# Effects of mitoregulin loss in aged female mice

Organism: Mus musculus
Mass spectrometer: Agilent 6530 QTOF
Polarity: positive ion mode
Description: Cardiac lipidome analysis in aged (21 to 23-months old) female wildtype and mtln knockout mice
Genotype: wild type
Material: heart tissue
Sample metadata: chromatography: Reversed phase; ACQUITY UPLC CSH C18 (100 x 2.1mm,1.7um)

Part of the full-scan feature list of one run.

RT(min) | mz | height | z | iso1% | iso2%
1.35 | 930.545 | 2.4e3 | 1 | 55 | -
1.35 | 774.976 | 1.8e3 | 2 | 88 | -
1.37 | 1448.922 | 8.6e3 | 1 | 87 | 41
1.37 | 447.259 | 6.6e3 | - | - | -
1.37 | 475.289 | 3.8e3 | - | - | -
1.37 | 750.526 | 3.1e3 | - | - | -
1.37 | 527.854 | 2.4e3 | - | - | -
1.37 | 250.848 | 1.9e3 | - | - | -
1.37 | 860.459 | 1.9e3 | - | - | -
1.37 | 899.513 | 1.8e3 | - | - | -
1.37 | 345.227 | 1.8e3 | - | - | -
1.37 | 450.277 | 1.7e3 | - | - | -
1.38 | 702.955 | 1.7e4 | 2 | 80 | -
1.38 | 363.242 | 1.1e4 | - | - | -
1.38 | 262.840 | 5.4e3 | 3 | 44 | -
1.38 | 465.778 | 4.7e3 | 2 | 60 | -
1.38 | 398.999 | 2.1e3 | - | - | -
1.38 | 385.202 | 2.0e3 | - | - | -
1.39 | 446.274 | 2.2e4 | - | - | -
1.39 | 429.228 | 1.1e4 | - | - | -
1.39 | 743.454 | 3.2e3 | - | - | -
1.39 | 530.333 | 2.7e3 | - | - | -
1.39 | 744.465 | 2.7e3 | - | - | -
1.39 | 541.854 | 2.5e3 | - | - | -
1.39 | 263.507 | 2.3e3 | - | - | -
1.39 | 388.258 | 1.7e3 | - | - | -
1.40 | 468.973 | 1.6e4 | 3 | 88 | -
1.40 | 647.369 | 1.3e4 | 1 | 35 | 38
1.40 | 371.743 | 1.0e4 | 2 | 49 | -
1.40 | 372.741 | 4.7e3 | 2 | 39 | -
1.40 | 742.475 | 4.6e3 | - | - | -
1.40 | 498.991 | 3.9e3 | - | - | -
1.40 | 353.754 | 3.6e3 | 2 | 46 | -
1.40 | 335.133 | 2.3e3 | - | - | -
1.40 | 331.215 | 2.1e3 | - | - | -
1.40 | 402.227 | 2.0e3 | - | - | -
1.40 | 450.265 | 1.7e3 | - | - | -
1.41 | 324.189 | 2.8e3 | - | - | -
1.41 | 351.980 | 2.7e3 | - | - | -
1.41 | 352.237 | 2.6e3 | - | - | -
1.43 | 362.988 | 1.3e4 | 2 | 42 | -
1.43 | 600.263 | 2.7e3 | - | - | -
1.43 | 830.528 | 2.6e3 | 1 | 52 | 51
1.43 | 634.385 | 1.9e3 | - | - | -
1.44 | 474.266 | 1.8e4 | - | - | -
1.44 | 245.111 | 1.2e4 | - | - | -
1.44 | 544.327 | 3.9e3 | - | - | -
1.44 | 558.354 | 2.9e3 | - | - | -
1.45 | 381.222 | 2.2e3 | - | - | -
1.45 | 574.876 | 1.8e3 | - | - | -
1.45 | 422.253 | 1.8e3 | 3 | 92 | -
1.45 | 441.535 | 1.8e3 | - | - | -
1.45 | 545.337 | 1.7e3 | - | - | -
1.46 | 632.879 | 1.2e4 | 2 | 88 | -
1.46 | 478.222 | 3.5e3 | - | - | -
1.46 | 574.365 | 3.2e3 | - | - | -
1.46 | 363.746 | 2.5e3 | - | - | -
1.46 | 421.224 | 2.3e3 | - | - | -
1.46 | 352.318 | 2.1e3 | - | - | -
1.46 | 414.320 | 2.0e3 | - | - | -
1.46 | 420.283 | 1.8e3 | - | - | -
1.47 | 546.274 | 2.2e4 | - | - | -
1.47 | 378.240 | 1.0e4 | 2 | 42 | -
1.47 | 910.563 | 5.5e3 | 1 | 54 | -
1.47 | 457.224 | 5.2e3 | - | - | -
1.47 | 596.404 | 3.6e3 | 2 | 69 | -
1.47 | 534.833 | 3.5e3 | 2 | 67 | -
1.47 | 458.237 | 3.3e3 | - | - | -
1.47 | 616.348 | 2.6e3 | - | - | -
1.47 | 612.884 | 2.3e3 | - | - | -
1.47 | 529.259 | 2.0e3 | - | - | -
1.48 | 298.201 | 1.1e4 | 1 | 22 | -
1.48 | 403.271 | 7.7e3 | 3 | 73 | -
1.48 | 344.221 | 4.7e3 | - | - | -
1.48 | 444.257 | 3.2e3 | - | - | -
1.48 | 475.950 | 2.4e3 | - | - | -
1.48 | 527.841 | 2.1e3 | - | - | -
1.48 | 352.321 | 2.0e3 | - | - | -
1.48 | 466.288 | 2.0e3 | - | - | -
1.50 | 604.402 | 2.4e4 | 2 | 68 | -
1.50 | 475.281 | 1.1e4 | 3 | 49 | -
1.50 | 423.358 | 1.1e4 | 1 | 29 | -
1.50 | 265.080 | 4.0e3 | - | - | -
1.50 | 360.911 | 3.6e3 | - | - | -
1.51 | 497.797 | 1.2e4 | - | - | -
1.51 | 498.310 | 1.1e4 | - | - | -
1.51 | 1207.791 | 2.6e3 | 1 | 65 | -
1.51 | 291.153 | 2.2e3 | - | - | -
1.52 | 994.584 | 1.0e4 | 1 | 66 | -
1.52 | 812.422 | 8.9e3 | 1 | 49 | -
1.52 | 119.125 | 6.9e3 | - | - | -
1.52 | 582.386 | 4.2e3 | 2 | 54 | -
1.52 | 458.230 | 3.8e3 | - | - | -
1.52 | 445.337 | 3.0e3 | - | - | -
1.52 | 542.338 | 2.3e3 | - | - | -
1.52 | 379.243 | 1.7e3 | - | - | -
1.53 | 242.284 | 2.0e3 | - | - | -
1.54 | 455.787 | 9.4e3 | 2 | 56 | -
1.56 | 396.311 | 1.9e4 | 1 | 27 | -
1.56 | 399.257 | 3.9e3 | - | - | -
1.56 | 339.153 | 3.4e3 | - | - | -
1.56 | 460.983 | 2.6e3 | - | - | -
1.56 | 240.151 | 1.9e3 | - | - | -
1.57 | 445.333 | 2.6e3 | - | - | -
1.58 | 313.083 | 4.1e3 | - | - | -
1.58 | 441.289 | 3.4e3 | - | - | -
1.58 | 579.677 | 1.7e3 | 3 | 90 | -
1.58 | 647.446 | 1.6e3 | - | - | -
1.59 | 573.369 | 1.9e3 | - | - | -
1.59 | 440.330 | 1.9e3 | - | - | -
1.59 | 217.105 | 1.6e3 | - | - | -
1.60 | 266.151 | 8.4e3 | 1 | 25 | -
1.60 | 590.380 | 3.1e3 | 2 | 57 | -
1.62 | 712.416 | 1.9e4 | 2 | 81 | -
1.62 | 536.669 | 4.4e3 | - | - | -
1.62 | 881.563 | 2.8e3 | 2 | 92 | -
1.62 | 713.921 | 2.3e3 | - | - | -
1.63 | 588.045 | 6.3e3 | 3 | 108 | -
1.63 | 589.377 | 4.8e3 | - | - | -
1.64 | 803.997 | 4.6e3 | 2 | 92 | -
1.65 | 607.369 | 4.9e3 | 2 | 76 | -
1.65 | 537.004 | 2.3e3 | - | - | -
1.65 | 727.439 | 2.0e3 | - | - | -
1.66 | 536.330 | 4.6e3 | - | - | -
1.66 | 589.880 | 3.2e3 | - | - | -
1.67 | 593.051 | 3.7e3 | - | - | -
1.67 | 251.128 | 3.2e3 | - | - | -
1.67 | 385.202 | 2.1e3 | - | - | -
1.67 | 381.209 | 2.1e3 | - | - | -
1.67 | 504.117 | 1.6e3 | - | - | -
1.69 | 446.301 | 1.1e4 | - | - | -
1.69 | 364.283 | 2.4e3 | - | - | -
1.69 | 320.702 | 2.2e3 | - | - | -
1.69 | 196.127 | 1.9e3 | - | - | -
1.69 | 368.315 | 1.8e3 | - | - | -
1.69 | 407.183 | 1.7e3 | - | - | -
1.70 | 1279.778 | 2.2e4 | 1 | 75 | 30
1.70 | 294.207 | 9.2e3 | 1 | 28 | -
1.70 | 399.250 | 2.9e3 | - | - | -
1.70 | 378.298 | 2.2e3 | - | - | -
1.70 | 350.303 | 1.7e3 | - | - | -
1.71 | 414.227 | 1.2e4 | - | - | -
1.71 | 524.478 | 7.6e3 | 1 | 38 | -
1.71 | 538.494 | 6.6e3 | 1 | 38 | -
1.71 | 498.319 | 6.2e3 | - | - | -
1.71 | 503.114 | 4.4e3 | - | - | -
1.71 | 458.273 | 3.2e3 | - | - | -
1.72 | 457.276 | 1.2e4 | - | - | -
1.72 | 200.200 | 6.7e3 | 1 | 16 | -
1.72 | 449.258 | 4.3e3 | - | - | -
1.72 | 470.302 | 2.7e3 | - | - | -
1.72 | 536.410 | 2.5e3 | - | - | -
1.72 | 573.704 | 1.8e3 | - | - | -
1.73 | 454.970 | 6.2e3 | - | - | -
1.73 | 534.298 | 5.7e3 | 1 | 34 | -
1.73 | 422.327 | 5.0e3 | - | - | -
1.73 | 522.399 | 4.3e3 | 1 | 32 | -
1.73 | 669.439 | 2.7e3 | - | - | -
1.73 | 506.271 | 2.3e3 | - | - | -
1.75 | 520.283 | 1.3e4 | 1 | 31 | 38
1.75 | 478.237 | 3.9e3 | 1 | 39 | 37
1.75 | 591.850 | 2.7e3 | 1 | 31 | -
1.76 | 423.344 | 2.3e3 | - | - | -
1.77 | 796.989 | 1.3e4 | 2 | 93 | -
1.77 | 531.662 | 1.1e4 | 3 | 83 | -
1.77 | 455.303 | 5.7e3 | - | - | -
1.77 | 472.786 | 2.1e3 | - | - | -
1.77 | 532.665 | 2.0e3 | - | - | -
1.78 | 682.451 | 5.9e3 | - | - | -
1.78 | 748.538 | 3.0e3 | 1 | 46 | -
1.78 | 441.537 | 2.7e3 | - | - | -
1.78 | 455.638 | 2.2e3 | - | - | -
1.78 | 592.353 | 2.0e3 | - | - | -
1.78 | 473.273 | 2.0e3 | - | - | -
1.79 | 305.168 | 1.5e4 | 1 | 23 | 10
1.79 | 704.511 | 5.2e3 | 1 | 38 | -
1.79 | 399.257 | 3.1e3 | - | - | -
1.80 | 525.356 | 6.3e3 | 3 | 93 | -
1.80 | 798.496 | 2.8e3 | - | - | -
1.80 | 104.130 | 1.7e3 | - | - | -
1.82 | 616.463 | 8.4e3 | - | - | -
1.82 | 660.487 | 7.0e3 | 1 | 37 | -
1.82 | 761.401 | 3.1e3 | 1 | 49 | 50
1.82 | 527.344 | 2.9e3 | - | - | -
1.83 | 572.437 | 1.1e4 | 1 | 34 | -
1.83 | 788.029 | 1.8e3 | - | - | -
1.84 | 484.382 | 1.6e4 | 1 | 32 | -
1.84 | 528.410 | 1.4e4 | 1 | 28 | -
1.84 | 681.950 | 7.0e3 | - | - | -
1.84 | 541.033 | 4.3e3 | - | - | -
1.84 | 394.520 | 2.5e3 | - | - | -
1.84 | 379.304 | 1.8e3 | - | - | -
1.85 | 626.390 | 7.2e3 | 3 | 58 | -
1.85 | 291.251 | 3.9e3 | 1 | 25 | -
1.86 | 396.331 | 1.9e4 | 1 | 25 | -
1.86 | 440.358 | 1.8e4 | 1 | 28 | -
1.86 | 352.306 | 1.2e4 | 1 | 24 | -
1.86 | 581.379 | 6.4e3 | - | - | -
1.86 | 335.278 | 5.7e3 | - | - | -
1.86 | 930.545 | 4.6e3 | 1 | 52 | 48
